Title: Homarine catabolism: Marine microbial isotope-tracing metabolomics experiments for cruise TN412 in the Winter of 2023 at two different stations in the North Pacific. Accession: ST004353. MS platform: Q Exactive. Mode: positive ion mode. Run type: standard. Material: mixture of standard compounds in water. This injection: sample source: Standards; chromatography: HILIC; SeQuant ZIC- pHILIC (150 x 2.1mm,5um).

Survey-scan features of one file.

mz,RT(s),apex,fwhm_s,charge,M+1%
445.165,597,1.9e5,27,1,26
62.061,599,6.8e5,35,-,-
128.954,601,4.0e5,18,-,-
272.970,601,2.0e5,19,-,-
96.089,602,3.1e5,303,-,-
144.982,603,4.5e5,312,-,-
144.079,605,1.2e6,11,1,7
277.089,605,2.9e5,11,-,-
143.082,606,1.5e8,11,1,7
132.102,606,1.0e8,11,1,0
133.105,607,6.9e6,11,1,6
97.077,607,2.1e6,11,1,6
451.115,607,2.5e5,11,-,-
448.162,610,2.9e5,21,1,26
86.061,611,4.3e5,25,-,-
447.159,613,1.7e6,23,-,-
658.247,613,6.6e5,18,-,-
426.180,615,5.2e5,16,1,21
808.147,616,3.2e5,18,1,40
470.235,616,2.2e5,13,-,-
124.087,616,2.0e5,66,-,-
407.166,616,1.9e5,22,-,-
425.177,618,2.6e6,20,-,-
457.112,619,2.2e6,20,-,-
786.165,619,1.7e6,18,1,32
528.240,619,3.9e5,15,1,18
315.158,619,2.4e5,25,-,-
63.027,622,4.5e5,9,-,-
458.116,622,3.7e5,21,-,-
135.047,623,9.8e7,10,1,5
212.095,623,2.5e7,151,1,7
136.047,623,7.5e5,9,-,-
479.094,623,3.7e5,17,1,22
104.071,625,4.7e6,220,-,-
223.063,626,2.5e5,11,-,-
86.061,627,4.3e5,52,-,-
701.259,628,2.1e5,14,1,30
272.134,629,3.9e6,11,1,10
300.165,629,6.6e5,13,1,12
358.171,629,5.2e5,12,1,17
531.190,629,3.0e5,10,1,29
316.161,629,2.1e5,14,-,-
255.107,630,1.2e6,12,1,12
293.063,630,9.1e5,15,1,10
93.055,630,4.4e5,11,-,-
85.029,630,2.1e5,9,-,-
277.089,632,1.3e7,15,1,10
488.178,632,9.1e5,16,-,-
138.022,632,7.6e5,12,-,-
432.115,632,2.0e5,10,-,-
156.033,633,4.2e6,14,1,4
311.058,633,3.3e5,11,-,-
178.015,635,8.7e5,16,1,4
199.997,637,4.0e5,14,-,-
62.061,640,7.0e5,11,-,-
151.042,644,4.3e7,11,1,5
181.008,644,3.6e5,10,-,-
152.042,644,3.5e5,11,-,-
79.022,645,3.1e6,11,1,3
86.097,652,2.3e5,52,-,-
205.068,653,1.0e7,12,1,6
416.156,653,1.9e5,11,1,21
340.036,654,4.3e5,10,-,-
90.056,655,1.2e7,10,1,3
184.058,657,3.9e5,10,-,-
162.076,657,5.9e7,9,1,7
98.061,657,6.9e6,10,1,6
144.066,657,6.2e6,11,1,6
116.071,657,2.5e6,9,1,6
163.073,657,2.2e5,8,-,-
263.112,659,1.1e6,14,1,13
121.069,659,5.1e5,13,-,-
452.218,660,4.7e5,13,-,-
141.000,660,3.4e5,271,-,-
170.093,661,2.7e5,11,-,-
285.093,661,1.8e5,17,1,14
241.130,662,2.1e7,13,1,11
242.127,663,2.8e5,13,-,-
586.177,663,2.2e5,10,1,28
367.094,666,5.9e5,140,1,9
346.055,667,4.6e6,13,1,10
691.103,667,2.0e5,10,1,32
368.037,668,1.0e6,15,1,12
92.037,668,6.1e5,86,-,-
62.061,669,8.8e5,93,-,-
88.076,669,3.2e5,17,-,-
152.057,669,1.8e5,18,-,-
123.041,670,3.1e5,88,-,-
97.992,670,2.5e5,104,-,-
86.061,682,2.5e5,43,-,-
193.053,684,4.7e5,11,1,9
139.018,684,3.0e5,52,-,-
128.954,685,5.3e5,20,-,-
97.992,685,3.0e5,47,-,-
272.970,688,2.0e5,26,-,-
169.986,693,5.3e5,19,-,-
114.092,694,4.6e5,32,-,-
268.052,694,3.7e5,17,-,-
252.078,695,1.7e6,17,1,9
88.076,695,2.9e5,12,-,-
481.167,695,2.8e5,12,-,-
162.076,695,1.5e6,4,-,-
143.082,695,7.9e5,4,-,-
132.102,695,6.6e5,4,-,-
146.118,695,6.6e5,4,-,-
87.092,695,3.0e5,4,-,-
205.069,695,2.3e5,5,-,-
398.033,696,2.1e5,11,-,-
230.096,697,1.4e7,12,1,10
126.022,697,5.9e6,12,1,3
186.106,697,1.7e6,12,1,9
127.033,697,3.2e5,12,-,-
459.185,697,3.0e5,9,1,24
355.111,697,2.1e5,8,1,10
251.037,698,2.9e5,11,-,-
143.082,699,2.0e5,4,-,-
159.076,701,5.7e6,10,1,6
148.004,701,7.1e5,17,-,-
74.061,702,1.9e5,6,-,-
92.037,706,6.3e5,35,-,-
128.954,706,2.2e5,6,-,-
74.061,708,7.4e5,6,1,5
120.066,713,8.9e6,14,1,4
74.061,713,9.2e5,6,-,-
241.029,713,4.5e5,13,1,9
102.055,713,2.2e5,14,-,-
139.018,714,2.9e5,23,-,-
219.048,715,1.2e6,17,1,6
128.954,719,3.0e5,22,-,-
272.970,719,1.8e5,28,-,-
97.992,721,2.6e5,4,-,-
123.055,727,3.2e5,5,-,-
348.070,729,5.4e6,11,1,10
370.052,729,5.3e5,16,1,11
114.092,729,5.1e5,42,-,-
559.158,729,3.7e5,7,1,17
136.062,729,3.0e5,14,-,-
664.117,730,4.6e6,13,1,25
686.099,730,5.8e5,16,1,30
426.048,730,4.1e5,10,1,20
675.107,730,2.4e5,10,2,67
332.562,730,1.2e6,11,2,21
123.056,731,4.3e5,10,1,8
88.076,731,2.8e5,88,-,-
340.036,731,1.9e5,11,-,-
90.055,733,7.7e6,10,1,4
69.034,733,3.3e5,4,-,-
72.045,733,2.2e5,10,-,-
148.060,738,1.1e7,12,1,5
88.040,738,1.0e6,10,-,-
69.034,738,7.1e5,9,-,-
130.050,738,3.4e5,4,-,-
104.071,739,2.4e7,11,1,0
86.061,739,4.3e6,10,1,5
87.045,739,4.1e6,10,1,5
105.074,739,1.1e6,10,1,2
354.051,739,3.0e5,12,-,-
192.024,739,2.1e5,8,-,-
80.050,741,2.2e5,16,-,-
265.070,741,1.9e5,10,-,-
249.096,743,1.5e6,13,-,-
210.087,745,6.1e5,12,1,11
62.061,746,8.2e5,211,-,-
199.996,746,3.0e5,19,-,-
102.055,746,2.5e5,11,-,-
227.114,747,2.0e7,12,1,10
190.071,747,1.1e7,10,1,8
130.050,747,7.1e6,10,1,5
156.033,747,3.7e6,15,1,3
84.045,747,2.0e6,10,1,5
172.060,747,1.5e6,9,1,7
110.072,747,1.0e6,13,1,6
178.014,747,9.3e5,17,-,-
156.077,747,4.7e5,14,-,-
228.111,747,3.0e5,13,-,-
181.108,747,2.6e5,12,1,14
438.202,747,2.5e5,8,1,19
171.076,747,2.1e5,9,-,-
212.053,748,4.0e6,10,1,8
235.129,748,2.7e5,11,1,18
98.072,748,2.3e5,206,-,-
228.027,748,2.3e5,9,-,-
401.117,748,1.9e5,7,-,-
60.064,748,1.9e5,248,-,-
308.091,751,2.0e5,9,-,-
94.029,751,7.9e5,11,1,7
117.045,751,3.3e5,8,-,-
122.024,751,1.9e5,11,-,-
107.061,751,1.9e5,13,-,-
168.029,752,2.0e7,12,1,8
154.017,752,1.5e6,9,1,3
163.050,752,1.3e6,14,1,9
190.011,752,7.6e5,11,1,8
97.992,752,3.6e5,43,-,-
309.041,752,3.2e5,13,-,-
112.040,752,3.0e5,13,-,-
140.034,752,2.8e5,11,-,-
135.055,752,1.9e5,13,-,-
114.092,756,5.0e5,5,-,-
139.018,758,3.3e5,171,-,-
92.037,759,5.2e5,49,-,-
140.038,762,3.4e6,11,1,4
162.020,762,9.2e5,12,1,5
184.002,763,4.3e5,13,1,5
250.051,765,2.2e5,21,-,-
184.058,768,8.7e5,10,1,8
664.117,768,4.9e5,13,1,22
162.076,769,9.1e6,10,1,6
144.066,769,3.0e6,10,1,8
98.061,769,7.7e5,10,1,6
116.071,769,4.8e5,10,1,6
206.040,771,4.0e5,9,1,7
128.954,772,2.7e5,18,-,-
123.041,773,3.7e5,111,-,-
84.045,774,3.0e5,4,-,-
112.040,775,2.3e5,5,-,-
83.061,775,9.1e5,102,-,-
124.087,775,1.9e5,15,-,-
220.019,777,3.4e5,7,1,8
176.055,778,6.3e6,9,1,7
198.037,778,5.1e6,10,1,7
158.045,778,2.3e6,9,1,7
560.079,778,5.0e5,13,-,-
112.040,778,3.6e5,7,-,-
214.011,778,3.1e5,10,1,7
221.113,778,2.2e5,10,1,8
84.045,779,7.3e5,8,1,5
76.040,779,5.4e5,9,-,-
373.085,779,4.1e5,7,1,12
540.154,781,2.6e5,9,1,23
360.150,783,1.9e6,12,1,14
140.011,783,1.9e5,11,-,-
173.021,785,8.9e5,11,1,4
365.105,786,3.1e6,12,1,14
98.985,786,1.2e6,12,-,-
195.003,786,5.4e5,12,1,5
381.080,786,2.4e5,10,-,-
576.193,786,2.3e5,8,1,25
216.985,787,1.9e5,13,-,-
97.992,792,3.3e5,6,-,-
123.041,793,3.2e5,23,-,-
652.054,794,2.3e5,11,1,24
630.071,795,5.8e5,12,1,23
625.116,795,4.5e5,13,1,25
608.089,796,1.5e6,12,1,20
204.087,796,2.2e5,11,1,10
138.055,796,1.8e5,13,1,10
61.040,801,2.6e5,18,-,-
170.012,804,1.7e6,10,1,4
124.006,804,5.6e5,10,1,3
213.976,804,3.8e5,10,1,4
191.994,804,2.7e5,11,-,-
428.037,805,8.6e5,17,1,12
450.019,811,2.0e5,18,-,-
97.992,812,3.1e5,18,-,-
88.076,814,2.6e5,52,-,-
239.070,815,9.4e5,14,1,7
97.992,815,3.2e5,6,-,-
261.052,815,2.4e5,12,-,-
253.008,821,4.0e5,13,-,-
245.057,823,8.5e5,12,1,8
97.029,823,4.3e5,13,1,6
88.022,823,2.1e5,11,-,-
223.075,824,3.3e6,11,1,7
87.092,825,2.1e5,4,-,-
261.037,826,2.7e5,12,1,9
283.019,827,5.9e5,14,-,-
278.064,827,2.9e5,11,1,7
102.092,831,2.3e5,24,-,-
288.996,837,2.7e5,16,1,10
104.071,842,1.0e6,14,-,-
128.954,842,6.3e5,37,-,-
87.092,842,4.0e5,4,-,-
146.118,842,3.5e5,6,-,-
132.102,842,3.2e5,6,-,-
61.040,842,2.8e5,39,-,-
162.076,842,2.6e5,5,-,-
104.107,844,7.0e6,18,1,5
123.041,846,3.7e5,104,-,-
97.992,846,3.6e5,30,-,-
88.076,846,2.5e5,24,-,-
104.071,847,8.8e5,6,-,-
97.992,851,3.2e5,4,-,-
102.092,851,2.5e5,45,-,-
584.089,852,1.6e6,12,-,-
405.010,853,7.3e5,13,1,12
422.036,853,2.6e5,12,-,-
589.045,854,6.6e5,12,1,17
585.092,854,2.9e5,11,1,28
97.992,855,3.3e5,8,-,-
611.027,855,2.8e5,13,1,16
92.037,858,4.4e5,216,-,-
104.071,859,7.7e5,4,-,-
97.992,862,3.7e5,22,-,-
88.076,864,2.1e5,4,1,7
386.047,866,4.3e5,12,1,11
364.065,867,1.4e6,13,1,11
310.061,867,6.6e5,28,-,-
60.082,867,1.8e6,26,1,11
80.050,868,2.1e5,16,-,-
80.050,872,1.9e5,16,-,-
127.039,873,2.5e5,14,1,10
225.016,873,2.4e5,13,1,10
283.019,874,5.8e5,12,1,7
98.985,874,2.9e5,25,-,-
508.003,874,2.8e5,20,-,-
278.064,874,2.3e5,13,1,11
261.037,875,1.9e5,14,1,7
244.112,876,6.2e5,37,1,13
372.545,876,4.7e5,14,2,23
744.083,878,1.3e6,15,1,25
232.926,885,3.5e5,15,-,-
97.992,893,3.2e5,17,-,-
128.954,897,3.1e5,15,-,-
98.072,902,2.5e5,82,-,-
123.056,902,2.2e5,327,-,-
635.142,905,1.9e5,9,1,26
613.159,906,1.2e6,12,1,24
104.071,906,9.9e5,152,-,-
97.992,906,2.8e5,4,-,-
88.076,906,2.6e5,45,-,-
691.103,908,7.4e5,16,1,26
307.083,909,3.8e5,13,2,20
61.040,910,3.4e5,90,-,-
102.092,913,2.4e5,55,-,-
184.949,913,2.4e5,13,-,-
296.046,917,4.1e5,145,-,-
142.939,923,2.2e5,18,-,-
95.050,923,1.9e5,64,-,-
88.076,924,2.4e5,30,-,-
97.992,938,3.3e5,47,-,-
123.041,945,3.1e5,15,-,-
102.092,946,2.1e5,18,-,-
119.040,950,2.4e5,37,-,-
61.040,951,2.9e5,21,-,-
95.050,969,2.1e5,102,-,-
128.954,976,3.1e5,94,-,-
88.076,976,2.6e5,98,-,-
102.092,976,2.4e5,122,1,7
123.041,977,3.1e5,21,-,-
62.061,989,3.9e5,11,-,-
120.024,994,3.6e5,54,-,-
84.081,995,2.7e5,6,-,-
189.160,999,2.7e7,19,-,-
130.086,1000,6.1e5,19,-,-
84.081,1001,3.9e5,13,1,7
190.163,1002,2.6e6,19,1,3
119.040,1002,3.9e5,51,-,-
120.024,1003,3.6e5,5,-,-
62.061,1005,3.9e5,23,-,-
97.992,1005,3.4e5,58,-,-
61.040,1006,4.0e5,61,-,-
123.041,1010,3.0e5,26,-,-
92.037,1012,3.1e5,97,-,-
123.041,1019,3.2e5,58,-,-
61.040,1024,2.6e5,6,-,-
128.954,1029,1.9e5,92,-,-
62.061,1036,3.1e5,21,1,4
139.018,1043,3.3e5,187,-,-
62.061,1044,3.0e5,7,-,-
62.061,1050,2.7e5,6,-,-
95.050,1057,2.0e5,22,-,-
95.050,1061,2.4e5,11,-,-
62.061,1063,3.3e5,15,-,-
123.041,1079,2.8e5,31,-,-
95.050,1081,2.4e5,13,-,-
102.092,1082,2.4e5,38,-,-
98.072,1085,2.4e5,109,1,6
62.061,1087,3.4e5,20,-,-
198.001,1096,3.4e5,462,-,-
97.992,1100,3.2e5,9,-,-
97.992,1103,3.4e5,16,-,-
98.072,1111,2.2e5,31,-,-
92.037,1116,2.1e5,18,-,-
92.037,1121,2.2e5,10,-,-
98.072,1124,2.3e5,9,-,-
97.992,1126,3.2e5,19,-,-
123.041,1126,3.1e5,32,1,8
62.061,1129,3.1e5,52,-,-
92.037,1130,2.3e5,5,-,-
92.037,1143,2.3e5,41,-,-
60.045,1143,1.9e5,251,-,-
316.928,1144,1.8e5,15,-,-
257.933,1145,2.4e6,13,-,-
299.901,1145,1.9e5,12,-,-
262.888,1146,4.5e5,15,-,-
274.959,1146,2.0e5,12,-,-
102.092,1150,2.7e5,121,-,-
62.061,1164,2.9e5,29,-,-
98.072,1164,2.7e5,56,-,-
88.076,1164,2.6e5,130,-,-
92.037,1186,2.1e5,57,-,-
97.992,1192,3.3e5,64,-,-
62.061,1192,2.4e5,5,-,-
123.041,1192,2.8e5,7,-,-
123.041,1195,2.9e5,16,-,-
75.056,1201,2.0e5,585,-,-
97.992,1206,3.2e5,7,-,-
98.072,1206,2.5e5,27,-,-
123.041,1213,2.3e5,7,-,-
